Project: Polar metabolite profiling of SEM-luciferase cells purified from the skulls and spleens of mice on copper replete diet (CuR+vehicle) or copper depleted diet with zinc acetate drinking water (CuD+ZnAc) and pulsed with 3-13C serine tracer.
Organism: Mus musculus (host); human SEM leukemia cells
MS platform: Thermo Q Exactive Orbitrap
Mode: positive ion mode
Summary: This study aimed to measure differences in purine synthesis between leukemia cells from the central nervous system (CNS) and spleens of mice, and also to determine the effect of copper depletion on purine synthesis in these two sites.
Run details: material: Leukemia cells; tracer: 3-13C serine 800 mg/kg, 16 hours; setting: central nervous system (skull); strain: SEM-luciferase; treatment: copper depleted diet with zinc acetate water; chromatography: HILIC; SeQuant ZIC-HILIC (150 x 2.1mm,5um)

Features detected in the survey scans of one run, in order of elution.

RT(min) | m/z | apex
5.27 | 244.087 | 6.2e5
5.27 | 186.075 | 4.2e5
5.27 | 204.132 | 3.6e5
5.27 | 221.118 | 2.6e5
5.27 | 143.081 | 2.5e5
5.27 | 203.137 | 2.1e5
5.27 | 202.107 | 1.3e5
5.28 | 72.050 | 1.3e5
5.28 | 219.054 | 1.3e5
5.28 | 242.170 | 1.3e5
5.28 | 75.055 | 1.1e5
5.30 | 118.082 | 6.5e5
5.30 | 90.055 | 2.0e5
5.30 | 224.110 | 1.8e5
5.30 | 132.065 | 1.2e5
5.32 | 84.044 | 1.9e5
5.32 | 314.170 | 1.6e5
5.32 | 297.123 | 1.2e5
5.32 | 709.459 | 1.1e5
5.34 | 185.091 | 3.0e5
5.34 | 97.076 | 2.4e5
5.34 | 113.071 | 1.6e5
5.34 | 95.060 | 1.5e5
5.34 | 431.359 | 1.5e5
5.34 | 130.163 | 1.5e5
5.34 | 151.096 | 1.2e5
5.34 | 130.061 | 1.1e5
5.34 | 354.211 | 1.1e5
5.34 | 119.092 | 1.1e5
5.34 | 190.107 | 1.1e5
5.38 | 159.076 | 1.5e5
5.38 | 299.150 | 1.3e5
5.40 | 134.081 | 1.4e5
5.40 | 792.572 | 1.3e5
5.40 | 192.086 | 1.1e5
5.40 | 131.156 | 1.1e5
5.42 | 160.017 | 1.7e5
5.42 | 528.369 | 1.5e5
5.42 | 527.401 | 1.1e5
5.44 | 204.085 | 7.6e5
